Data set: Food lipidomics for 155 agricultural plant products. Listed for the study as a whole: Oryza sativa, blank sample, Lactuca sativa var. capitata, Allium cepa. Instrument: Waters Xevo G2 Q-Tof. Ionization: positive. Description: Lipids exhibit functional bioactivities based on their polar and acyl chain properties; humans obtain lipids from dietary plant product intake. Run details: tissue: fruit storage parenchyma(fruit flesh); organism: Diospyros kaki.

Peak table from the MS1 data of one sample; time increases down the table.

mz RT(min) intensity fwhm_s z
746.569 4.31 8.1e3 8 -
577.517 4.31 1.1e3 7 1
815.565 4.31 9.6e2 9 -
962.679 4.34 4.1e4 6 1
773.594 4.34 1.8e4 6 1
777.550 4.34 2.5e3 6 -
339.290 4.34 2.2e3 11 -
603.534 4.34 1.3e3 7 -
814.573 4.34 1.1e3 14 -
772.586 4.38 1.3e4 9 -
967.629 4.38 6.4e3 8 1
813.612 4.38 1.4e3 12 -
391.282 4.38 9.2e2 48 -
798.607 4.45 4.2e3 7 1
606.511 4.45 3.4e3 5 1
810.599 4.45 2.6e3 15 1
803.556 4.45 9.7e2 3 -
718.536 4.47 3.3e4 6 1
1478.115 4.47 1.0e3 6 -
760.582 4.49 1.2e5 9 1
763.590 4.49 2.5e3 12 -
818.634 4.49 2.1e3 6 1
1504.114 4.51 1.0e3 5 1
744.552 4.54 2.7e4 6 1
1546.184 4.54 1.0e3 5 -
1531.135 4.54 8.9e2 7 1
786.599 4.56 1.4e5 9 1
844.651 4.56 2.5e3 9 -
147.931 4.58 9.6e2 54 -
632.518 4.59 1.3e3 5 -
188.960 4.59 8.7e2 8 -
802.637 4.61 3.8e3 5 -
808.584 4.61 1.6e3 13 1
718.531 4.62 8.5e2 5 -
595.589 4.67 1.4e3 6 -
785.590 4.67 9.8e2 6 -
537.533 4.69 1.4e4 4 1
774.600 4.69 2.5e3 9 1
969.647 4.71 1.0e3 5 1
843.649 4.72 1.0e3 5 -
568.425 4.72 8.9e2 5 -
800.624 4.73 9.0e3 5 1
842.667 4.73 1.4e3 6 -
621.546 4.73 1.1e3 7 -
805.580 4.75 3.7e3 5 1
569.435 4.75 1.1e3 5 -
842.590 4.76 2.4e3 10 1
762.585 4.76 1.4e3 5 -
784.567 4.76 1.0e3 6 -
613.479 4.78 4.1e3 5 1
651.580 4.78 2.0e3 7 -
608.523 4.79 3.9e4 5 1
591.498 4.79 8.0e3 4 1
650.567 4.79 4.8e3 7 1
622.540 4.79 2.6e3 5 -
335.258 4.79 1.9e3 7 -
313.274 4.79 1.6e3 7 -
637.552 4.79 1.1e3 7 -
783.563 4.79 8.7e2 5 -
770.564 4.79 8.4e2 7 1
816.654 4.81 1.9e4 5 1
654.599 4.81 2.8e3 5 -
573.490 4.81 1.3e3 9 1
784.595 4.81 9.5e2 10 -
838.633 4.83 3.1e3 6 -
648.556 4.86 2.6e3 6 1
675.560 4.86 1.6e3 5 -
634.538 4.87 4.0e4 5 1
617.512 4.87 5.9e3 5 1
676.581 4.87 4.5e3 6 1
599.492 4.87 1.1e3 7 -
704.582 4.87 9.2e2 5 -
662.568 4.88 2.2e3 6 -
655.469 4.88 1.2e3 2 -
639.491 4.89 2.7e3 6 1
640.504 4.89 1.2e3 6 -
611.191 4.91 9.7e2 3 -
598.539 4.92 1.3e3 4 1
610.182 4.92 1.2e3 4 -
783.583 4.92 1.2e3 3 -
732.546 4.92 8.4e2 6 -
170.130 4.92 9.2e2 13 -
626.569 4.93 2.6e3 5 -
549.488 4.93 2.4e3 4 -
311.258 4.93 2.0e3 8 -
391.283 4.93 1.4e3 17 -
800.654 4.93 1.4e3 4 1
584.523 4.94 1.4e4 4 1
589.482 4.94 3.0e3 4 -
567.496 4.94 2.3e3 4 1
147.932 4.94 8.9e2 11 -
149.025 4.94 8.5e2 16 -
313.274 4.95 2.3e3 3 1
772.578 4.96 9.4e2 5 1
788.609 4.98 2.8e3 10 1
313.271 4.98 1.1e3 4 -
611.537 4.99 4.9e3 1 1
844.616 5.00 9.7e2 2 1
615.493 5.01 2.2e3 4 -
631.466 5.01 1.1e3 4 -
610.537 5.01 1.3e4 7 -
652.588 5.01 2.7e3 7 1
339.287 5.01 1.4e3 4 -
622.535 5.01 1.1e3 3 1
651.566 5.01 8.4e2 7 -
652.581 5.02 2.1e3 7 1
814.629 5.02 1.8e3 8 1
575.497 5.02 1.3e3 7 1
624.550 5.02 1.2e3 6 -
593.506 5.02 1.2e3 7 -
852.654 5.03 2.2e3 6 -
830.669 5.05 1.3e4 5 1
668.613 5.05 1.6e3 5 -
663.451 5.06 2.7e4 5 1
680.478 5.06 6.4e3 5 1
721.505 5.06 5.7e3 5 1
722.518 5.06 4.7e3 6 1
708.507 5.06 2.7e3 5 1
694.492 5.08 1.7e3 5 1
796.556 5.08 1.0e3 5 1
782.541 5.08 8.5e2 5 -
810.590 5.09 9.8e2 3 -
641.508 5.13 1.7e3 4 1
788.619 5.13 1.3e3 1 -
636.554 5.13 9.9e3 5 1
679.603 5.13 8.5e2 3 1
565.564 5.14 1.2e4 4 1
623.619 5.16 1.9e3 4 -
678.601 5.16 1.7e3 2 -
784.587 5.17 9.2e2 2 -
553.437 5.17 1.0e3 3 -
814.650 5.18 1.3e3 3 -
654.594 5.18 1.2e3 2 -
188.957 5.18 9.2e2 2 -
760.579 5.19 2.3e3 13 -
654.603 5.20 8.6e2 3 -
553.420 5.21 9.5e2 2 -
788.608 5.22 8.6e2 2 -
637.549 5.22 8.7e2 1 -
391.285 5.23 1.2e3 9 -
147.932 5.23 9.4e2 6 -
149.932 5.24 8.6e2 20 -
903.753 5.26 1.1e3 6 1
798.597 5.27 3.2e3 5 1
844.683 5.28 3.0e4 5 1
552.429 5.28 3.3e3 10 -
682.633 5.28 3.3e3 4 1
787.607 5.28 9.9e2 9 -
889.734 5.28 9.2e2 4 -
683.628 5.29 1.6e3 5 1
866.663 5.30 3.7e3 7 1
553.433 5.31 2.0e3 11 -
786.586 5.33 2.1e3 4 -
633.481 5.36 8.7e2 6 -
682.603 5.38 1.1e3 3 -
612.554 5.39 2.7e4 5 1
654.592 5.39 5.2e3 4 1
617.509 5.39 4.1e3 6 1
577.517 5.39 3.4e3 5 1
595.527 5.39 3.1e3 5 -
313.274 5.39 3.0e3 6 1
626.572 5.39 1.7e3 6 1
774.602 5.39 1.5e3 7 1
1212.028 5.39 1.5e3 3 -
1213.046 5.39 1.2e3 5 -
641.586 5.40 9.4e2 8 -
828.687 5.42 1.9e3 6 -
552.434 5.44 1.5e3 8 -
659.496 5.44 1.1e3 7 -
638.570 5.45 3.1e4 5 1
339.289 5.45 5.2e3 8 1
652.585 5.45 1.7e3 7 -
643.524 5.46 3.7e3 6 1
621.544 5.46 2.7e3 5 1
603.533 5.46 2.5e3 4 1
666.598 5.46 2.3e3 7 1
679.600 5.46 1.2e3 3 -
622.556 5.46 1.0e3 6 -
709.606 5.46 8.6e2 5 -
680.615 5.47 4.4e3 4 1
708.612 5.47 8.5e2 7 -
696.651 5.51 1.2e3 4 1
858.701 5.52 1.0e4 4 1
880.685 5.52 3.0e3 4 1
812.619 5.52 1.3e3 4 -
852.683 5.53 9.1e2 2 -
391.287 5.54 1.1e3 7 1
816.656 5.55 8.7e2 3 -
852.663 5.55 8.5e2 3 -
170.131 5.55 8.4e2 5 -
800.612 5.56 1.1e3 5 -
391.282 5.57 1.8e3 2 -
170.125 5.57 1.1e3 1 -
788.616 5.59 1.0e3 3 -
188.959 5.59 9.4e2 2 -
391.276 5.60 9.8e2 2 -
828.689 5.60 9.3e2 4 1
391.295 5.61 9.8e2 2 -
169.134 5.62 1.1e3 9 -
788.625 5.63 9.8e2 2 -
593.599 5.64 3.3e3 3 1
842.712 5.65 8.5e2 2 -
860.636 5.65 8.5e2 3 -
626.571 5.65 9.2e2 5 -
860.660 5.65 9.0e2 1 -
788.611 5.66 1.5e3 4 1
854.684 5.67 1.0e4 4 1
859.641 5.67 2.2e3 5 1
682.634 5.68 4.7e3 5 1
652.626 5.71 9.3e2 2 -
170.129 5.71 8.4e2 6 -
874.735 5.74 1.1e3 1 -
826.623 5.74 1.5e3 3 1
169.133 5.74 9.0e2 2 -
826.634 5.75 1.6e3 5 1
149.931 5.76 9.5e2 15 -
391.284 5.76 1.5e3 9 -
894.697 5.77 1.6e3 4 -
872.716 5.77 5.1e3 4 1
147.936 5.78 9.7e2 1 -
872.695 5.80 1.6e3 2 -
874.728 5.80 8.4e2 1 -
830.685 5.83 4.4e3 5 1
391.288 5.83 1.1e3 3 -
872.738 5.84 9.1e2 2 -
835.636 5.84 1.5e3 4 1
802.626 5.86 2.7e3 3 -
684.649 5.87 1.7e3 4 -
170.131 5.87 9.3e2 4 -
802.632 5.88 2.7e3 7 1
640.588 5.88 9.2e2 5 -
758.216 5.90 1.1e3 4 1
517.297 5.91 3.1e3 4 1
856.723 5.91 1.0e3 2 -
696.648 5.93 1.4e3 3 1
666.634 5.94 2.5e3 4 -
811.614 5.95 1.6e3 1 -
667.623 5.96 8.5e2 3 -
856.700 5.97 5.0e3 5 1
147.932 5.97 1.2e3 6 -
810.617 5.97 1.4e3 4 -
170.128 5.97 1.1e3 7 -
861.661 5.99 1.1e3 5 1
811.621 6.00 1.6e3 4 1
810.599 6.00 1.3e3 2 -
169.132 6.02 9.0e2 3 -
391.283 6.02 1.6e3 14 -
698.255 6.03 1.0e3 4 -
836.629 6.03 1.1e3 5 -
837.637 6.03 1.1e3 7 -
699.256 6.04 8.9e2 4 -
190.958 6.04 8.8e2 20 -
830.681 6.05 2.1e3 3 1
831.694 6.06 1.2e3 5 -
830.674 6.08 1.4e3 3 -
816.648 6.08 1.3e3 6 -
170.129 6.11 1.4e3 7 -
861.670 6.11 1.0e3 3 1
149.024 6.12 9.1e2 7 -
856.707 6.12 2.8e3 3 1
871.574 6.14 1.5e3 6 -
401.288 6.16 9.8e2 6 -
816.662 6.16 9.5e2 3 1
837.658 6.18 3.0e3 5 1
832.702 6.19 1.4e4 5 1
397.382 6.23 2.7e3 9 1
391.284 6.24 1.3e3 17 1
858.718 6.25 3.3e4 5 1
864.669 6.25 2.8e3 4 1
900.766 6.25 1.1e3 3 -
427.305 6.26 1.2e3 5 -
409.291 6.26 8.7e2 3 -
861.722 6.27 1.1e3 5 -
863.675 6.27 3.8e3 7 -
901.766 6.27 1.0e3 5 -
830.662 6.35 2.6e3 5 -
831.677 6.35 1.1e3 2 1
391.287 6.36 1.4e3 10 -
553.439 6.36 1.3e3 6 -
552.429 6.37 8.4e2 8 -
553.437 6.40 1.2e3 9 -
832.239 6.41 1.0e3 2 -
391.278 6.41 1.4e3 3 -
170.130 6.45 9.1e2 8 -
647.456 6.46 1.2e3 3 -
169.134 6.46 8.9e2 15 -
795.626 6.47 1.7e3 6 -
784.659 6.47 9.4e2 4 -
190.958 6.47 9.0e2 8 -
749.622 6.53 2.1e3 5 -
750.629 6.54 1.5e3 4 1
147.933 6.54 1.2e3 5 -
188.958 6.55 8.9e2 12 -
873.521 6.58 9.5e2 5 -
782.641 6.58 1.5e3 4 1
190.956 6.60 1.1e3 4 -
149.932 6.64 8.5e2 19 -
391.283 6.67 1.2e3 5 -
190.958 6.70 8.7e2 6 -
391.287 6.71 9.9e2 4 -
749.621 6.72 2.1e3 4 -
391.296 6.72 9.1e2 2 -
794.619 6.73 2.3e3 11 -
795.624 6.74 2.6e3 9 -
391.281 6.75 9.8e2 3 -
796.625 6.75 1.4e3 11 -
821.640 6.77 1.8e3 5 1
820.639 6.79 1.5e3 2 -
906.256 6.87 1.0e3 3 -
170.126 6.89 9.1e2 4 -
391.285 6.94 1.3e3 5 -
686.649 6.95 2.0e3 4 -
147.932 6.96 9.4e2 40 -
687.655 6.96 1.1e3 3 -
391.282 6.97 1.2e3 5 -
170.130 6.97 8.9e2 13 -
169.134 6.98 8.4e2 14 -
847.286 6.99 9.9e2 2 1
846.290 7.00 9.5e2 5 -
190.955 7.07 9.0e2 2 -
391.286 7.08 1.4e3 2 -
796.636 7.13 9.7e2 7 -
860.539 7.14 1.9e3 5 -
768.663 7.15 4.7e3 4 1
188.958 7.15 8.7e2 6 -
857.536 7.15 3.9e3 4 1
751.635 7.15 2.3e3 4 1
770.665 7.16 9.4e2 3 -
750.609 7.17 1.3e3 2 -
749.623 7.17 1.0e3 5 -
890.722 7.19 5.9e3 4 1
932.773 7.19 1.1e3 3 -
932.761 7.20 1.5e3 3 -
931.750 7.20 1.0e3 4 -
190.956 7.20 9.5e2 4 -
859.548 7.20 1.2e3 3 -
536.436 7.22 2.4e3 7 1
128.107 7.23 9.0e2 1 1
762.613 7.24 8.5e2 2 -
391.283 7.26 1.3e3 15 -
149.022 7.26 1.0e3 6 -
149.931 7.26 8.4e2 12 -
778.627 7.26 1.4e3 5 -
536.444 7.27 1.1e3 2 -
779.633 7.28 1.0e3 4 -
761.619 7.28 9.5e2 7 -
980.282 7.29 1.0e3 3 -
542.479 7.31 1.7e3 10 -
536.433 7.31 1.2e3 3 -
649.386 7.31 8.8e2 4 -
391.288 7.31 1.1e3 4 -
188.958 7.32 9.1e2 11 -
540.468 7.33 1.1e4 7 1
866.723 7.34 7.2e3 5 1
907.750 7.35 1.4e3 3 -
908.758 7.36 1.8e3 5 -
537.433 7.36 9.2e2 2 -
761.636 7.36 8.4e2 6 -
868.724 7.37 1.3e3 1 -
542.468 7.38 1.0e3 2 -
804.632 7.39 1.2e3 3 -
761.627 7.39 8.8e2 6 -
391.285 7.41 1.4e3 16 -
778.618 7.42 1.9e3 3 1
804.645 7.42 9.2e2 3 -
391.281 7.45 1.2e3 3 1
933.765 7.45 9.0e2 3 -
892.739 7.45 3.9e3 4 1
536.437 7.47 4.0e3 7 -
170.129 7.47 1.2e3 23 -
778.618 7.48 1.6e3 7 -
842.719 7.50 3.3e3 5 1
843.721 7.53 1.9e3 3 -
804.644 7.53 1.6e3 2 -
149.933 7.57 8.9e2 7 -
170.131 7.60 1.0e3 17 -
777.613 7.60 1.0e3 5 -
169.135 7.62 9.7e2 7 -
147.933 7.63 9.9e2 12 -
149.026 7.65 8.5e2 4 -
536.436 7.65 9.5e3 14 -
391.286 7.65 1.2e3 21 -
909.764 7.67 2.1e3 6 -
868.735 7.68 1.5e4 5 1
537.440 7.69 4.4e3 14 -
910.777 7.69 3.4e3 6 1
873.688 7.69 9.9e2 6 -
897.773 7.70 1.3e3 7 1
870.714 7.71 1.2e3 5 -
894.751 7.73 2.8e4 5 1
908.768 7.73 1.0e3 6 -
936.788 7.74 5.0e3 4 1
935.778 7.74 3.5e3 5 -
900.713 7.74 1.1e3 4 -
1010.829 7.74 9.8e2 5 1
922.772 7.74 1.5e3 5 -
922.783 7.75 1.7e3 6 -
880.714 7.80 1.8e4 4 1
922.753 7.80 4.8e3 4 1
921.742 7.80 4.1e3 5 -
